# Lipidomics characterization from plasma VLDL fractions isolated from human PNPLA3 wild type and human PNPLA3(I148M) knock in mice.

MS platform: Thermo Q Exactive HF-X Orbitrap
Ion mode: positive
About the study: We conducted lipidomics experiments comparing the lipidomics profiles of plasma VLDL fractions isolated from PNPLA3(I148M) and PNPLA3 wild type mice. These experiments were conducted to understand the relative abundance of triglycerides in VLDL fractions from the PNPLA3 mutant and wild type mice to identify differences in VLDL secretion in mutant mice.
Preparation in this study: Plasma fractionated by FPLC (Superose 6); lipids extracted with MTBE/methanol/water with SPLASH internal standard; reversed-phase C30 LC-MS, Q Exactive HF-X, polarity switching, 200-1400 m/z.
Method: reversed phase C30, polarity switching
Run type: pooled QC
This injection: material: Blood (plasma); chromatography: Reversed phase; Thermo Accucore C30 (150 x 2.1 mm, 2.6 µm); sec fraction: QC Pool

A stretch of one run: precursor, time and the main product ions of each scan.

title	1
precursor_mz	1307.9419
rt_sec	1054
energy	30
> (145.036, 29)
> (151.941, 32)
> (296.085, 36)
> (301.895, 33)
> (708.722, 100)
$$$$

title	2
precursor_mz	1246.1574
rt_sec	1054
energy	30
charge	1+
> (100.112, 37)
> (364.356, 27)
> (381.383, 100)
> (645.628, 45)
$$$$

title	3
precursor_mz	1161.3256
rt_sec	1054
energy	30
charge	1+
> (148.139, 37)
> (161.885, 37)
> (201.976, 39)
> (260.154, 43)
> (297.065, 45)
> (531.489, 43)
> (534.086, 44)
> (704.678, 100)
> (898.296, 42)
> (935.507, 58)
> (983.065, 46)
$$$$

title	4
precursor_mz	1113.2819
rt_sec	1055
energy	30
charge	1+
> (91.058, 78)
> (114.073, 7)
> (133.104, 5)
> (149.045, 46)
> (167.055, 78)
> (168.054, 6)
> (169.052, 5)
> (221.084, 38)
> (222.084, 8)
> (225.042, 68)
> (226.042, 13)
> (227.022, 9)
> (227.038, 8)
> (239.094, 92)
> (240.094, 22)
> (241.091, 11)
> (268.978, 7)
> (281.050, 16)
> (285.009, 58)
> (286.009, 18)
> (287.006, 13)
> (299.061, 100)
> (300.061, 29)
> (301.058, 21)
> (341.017, 10)
> (342.018, 5)
> (344.975, 16)
> (345.976, 5)
> (355.069, 37)
> (356.069, 15)
> (357.067, 14)
> (359.027, 88)
> (360.028, 31)
> (361.025, 30)
> (415.035, 6)
> (418.995, 7)
$$$$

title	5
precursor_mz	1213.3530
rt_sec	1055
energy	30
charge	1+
> (97.076, 100)
> (98.080, 8)
> (174.948, 4)
> (241.038, 5)
> (437.858, 5)
> (551.725, 5)
> (633.213, 6)
> (669.456, 6)
> (706.747, 9)
$$$$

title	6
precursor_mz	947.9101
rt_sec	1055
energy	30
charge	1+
> (100.112, 49)
> (364.356, 30)
> (381.383, 100)
> (383.398, 12)
> (384.325, 6)
> (645.627, 23)
> (647.642, 4)
> (699.774, 3)
$$$$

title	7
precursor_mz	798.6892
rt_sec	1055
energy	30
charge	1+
> (97.076, 100)
> (98.079, 11)
$$$$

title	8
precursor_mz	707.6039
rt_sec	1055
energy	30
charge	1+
> (61.992, 4)
> (164.798, 5)
> (199.118, 4)
> (273.014, 5)
> (291.998, 5)
> (437.048, 4)
> (437.406, 4)
> (699.460, 7)
> (707.602, 100)
$$$$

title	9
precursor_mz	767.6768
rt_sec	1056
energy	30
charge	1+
> (83.061, 100)
> (111.092, 4)
> (212.761, 15)
> (386.341, 6)
$$$$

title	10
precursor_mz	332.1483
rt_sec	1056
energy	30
> (99.007, 5)
> (123.945, 5)
> (149.060, 100)
> (197.210, 5)
> (211.944, 7)
> (211.956, 35)
> (240.268, 10)
$$$$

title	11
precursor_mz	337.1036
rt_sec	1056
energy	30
> (52.945, 21)
> (84.877, 20)
> (86.012, 20)
> (89.060, 24)
> (182.155, 20)
> (216.000, 21)
> (333.290, 23)
> (337.103, 100)
$$$$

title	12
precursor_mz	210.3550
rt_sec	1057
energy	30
> (53.970, 13)
> (59.050, 18)
> (90.943, 15)
> (94.082, 12)
> (152.191, 13)
> (168.077, 100)
> (172.821, 15)
> (193.134, 25)
$$$$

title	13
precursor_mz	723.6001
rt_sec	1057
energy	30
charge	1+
> (59.061, 2)
> (61.898, 1)
> (61.989, 1)
> (63.082, 1)
> (67.054, 1)
> (83.061, 1)
> (87.946, 1)
> (139.158, 1)
> (156.807, 1)
> (190.801, 1)
> (327.704, 1)
> (402.909, 1)
> (551.328, 2)
> (635.199, 1)
> (723.599, 100)
$$$$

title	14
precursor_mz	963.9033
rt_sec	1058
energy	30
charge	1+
> (100.112, 39)
> (364.356, 28)
> (381.355, 4)
> (381.383, 100)
> (645.628, 35)
$$$$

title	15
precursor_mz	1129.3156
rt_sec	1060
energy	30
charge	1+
> (91.058, 38)
> (149.045, 53)
> (150.043, 5)
> (167.055, 57)
> (168.055, 4)
> (221.084, 45)
> (222.084, 9)
> (225.042, 72)
> (226.042, 13)
> (227.022, 10)
> (239.094, 99)
> (240.094, 20)
> (268.978, 5)
> (281.050, 19)
> (282.051, 6)
> (285.009, 49)
> (286.009, 14)
> (299.061, 100)
> (300.061, 29)
> (324.986, 3)
> (341.017, 17)
> (342.017, 7)
> (344.976, 19)
> (345.976, 7)
> (355.069, 66)
> (356.070, 30)
> (359.027, 94)
> (360.028, 38)
> (400.984, 6)
> (415.036, 8)
> (416.036, 6)
> (418.994, 8)
> (419.995, 5)
> (429.087, 5)
> (430.088, 4)
$$$$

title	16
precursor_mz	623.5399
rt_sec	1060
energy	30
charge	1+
> (69.045, 31)
> (80.102, 8)
> (93.037, 11)
> (98.928, 7)
> (131.940, 9)
> (138.162, 6)
> (161.870, 9)
> (167.056, 16)
> (209.960, 8)
> (209.971, 9)
> (209.982, 15)
> (209.992, 27)
> (210.007, 100)
> (210.019, 13)
> (210.041, 11)
> (218.174, 8)
> (433.179, 7)
> (623.545, 58)
$$$$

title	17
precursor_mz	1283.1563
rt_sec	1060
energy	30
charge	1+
> (105.070, 4)
> (117.070, 4)
> (131.085, 5)
> (210.095, 7)
> (210.108, 25)
> (355.298, 10)
> (367.299, 4)
> (384.325, 100)
> (401.351, 41)
$$$$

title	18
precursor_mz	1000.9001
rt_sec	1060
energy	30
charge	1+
> (100.134, 7)
> (105.070, 10)
> (150.133, 9)
> (158.020, 7)
> (338.951, 9)
> (355.300, 10)
> (363.844, 9)
> (384.325, 100)
> (401.352, 34)
> (573.168, 8)
> (582.208, 8)
> (624.773, 10)
> (731.788, 9)
$$$$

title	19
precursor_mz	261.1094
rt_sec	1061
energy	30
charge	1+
> (127.076, 11)
> (155.070, 23)
> (173.081, 44)
> (183.186, 12)
> (206.166, 13)
> (261.109, 100)
$$$$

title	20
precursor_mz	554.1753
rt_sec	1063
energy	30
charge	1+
> (61.951, 39)
> (65.942, 37)
> (73.047, 48)
> (77.906, 44)
> (108.915, 45)
> (143.018, 39)
> (158.082, 42)
> (188.808, 45)
> (223.063, 86)
> (256.766, 43)
> (299.061, 69)
> (355.070, 100)
> (392.093, 43)
$$$$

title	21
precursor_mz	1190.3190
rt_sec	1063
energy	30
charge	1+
> (91.058, 23)
> (149.045, 36)
> (167.055, 49)
> (189.843, 8)
> (196.129, 9)
> (219.181, 8)
> (221.084, 22)
> (225.042, 52)
> (227.021, 12)
> (227.040, 11)
> (239.094, 69)
> (257.272, 10)
> (278.143, 9)
> (281.050, 8)
> (285.009, 31)
> (286.009, 12)
> (299.061, 100)
> (300.062, 31)
> (301.059, 16)
> (344.975, 19)
> (345.328, 10)
> (355.070, 34)
> (356.070, 11)
> (359.027, 65)
> (360.029, 25)
> (361.025, 11)
> (415.034, 11)
> (655.995, 10)
> (801.491, 12)
$$$$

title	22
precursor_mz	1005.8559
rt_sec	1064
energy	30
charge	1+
> (82.068, 6)
> (119.921, 7)
> (141.843, 7)
> (210.215, 24)
> (210.228, 78)
> (210.756, 7)
> (258.790, 6)
> (339.968, 6)
> (356.135, 9)
> (386.239, 6)
> (404.671, 8)
> (431.191, 6)
> (524.488, 6)
> (560.158, 8)
> (704.043, 9)
> (705.589, 92)
> (705.692, 7)
> (1005.854, 100)
$$$$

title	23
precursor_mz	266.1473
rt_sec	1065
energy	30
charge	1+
> (50.019, 7)
> (61.042, 7)
> (81.936, 8)
> (84.891, 6)
> (91.049, 8)
> (221.126, 100)
> (266.147, 56)
$$$$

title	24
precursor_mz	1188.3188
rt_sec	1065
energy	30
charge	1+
> (91.058, 27)
> (118.150, 8)
> (148.841, 8)
> (149.045, 30)
> (162.964, 7)
> (167.055, 45)
> (221.084, 22)
> (225.043, 54)
> (232.285, 8)
> (239.094, 60)
> (244.883, 7)
> (281.051, 15)
> (285.009, 42)
> (287.006, 9)
> (299.061, 100)
> (307.084, 7)
> (341.017, 9)
> (344.975, 11)
> (355.069, 41)
> (359.027, 66)
> (391.237, 7)
> (418.996, 9)
> (429.087, 8)
> (490.223, 8)
> (500.443, 7)
> (512.518, 8)
> (512.690, 7)
> (603.654, 7)
> (689.609, 7)
> (699.625, 8)
> (769.736, 7)
> (781.357, 7)
> (848.440, 7)
> (1041.813, 8)
$$$$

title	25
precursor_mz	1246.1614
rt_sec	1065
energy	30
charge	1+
> (100.112, 56)
> (101.116, 6)
> (117.139, 4)
> (355.069, 4)
> (359.028, 4)
> (364.356, 29)
> (365.360, 14)
> (377.804, 3)
> (381.383, 100)
> (382.387, 45)
> (431.509, 3)
> (645.628, 37)
> (646.631, 43)
> (688.528, 3)
> (707.107, 3)
> (832.538, 4)
> (866.577, 4)
> (908.702, 4)
> (1031.499, 3)
> (1098.794, 3)
$$$$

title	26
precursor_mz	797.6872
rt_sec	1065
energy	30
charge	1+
> (97.076, 100)
$$$$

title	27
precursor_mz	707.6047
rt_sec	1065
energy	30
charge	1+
> (69.045, 8)
> (69.070, 5)
> (71.086, 4)
> (83.061, 4)
> (93.037, 4)
> (302.713, 4)
> (306.165, 4)
> (331.041, 4)
> (448.911, 4)
> (455.533, 4)
> (514.839, 4)
> (701.862, 5)
> (707.603, 100)
$$$$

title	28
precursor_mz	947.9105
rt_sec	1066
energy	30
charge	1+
> (100.112, 47)
> (364.357, 24)
> (366.371, 3)
> (381.383, 100)
> (383.399, 19)
> (384.325, 11)
> (645.628, 24)
> (647.641, 7)
> (708.035, 7)
$$$$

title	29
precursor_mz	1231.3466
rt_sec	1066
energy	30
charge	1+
> (88.089, 64)
> (167.055, 70)
> (191.891, 58)
> (399.415, 67)
> (565.648, 63)
> (706.997, 100)
> (975.745, 63)
> (1166.276, 73)
$$$$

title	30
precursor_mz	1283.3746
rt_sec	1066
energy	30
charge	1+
> (97.076, 100)
> (98.080, 5)
> (131.085, 4)
> (145.101, 3)
> (355.300, 4)
> (384.325, 42)
> (385.329, 4)
> (401.352, 16)
> (708.717, 5)
$$$$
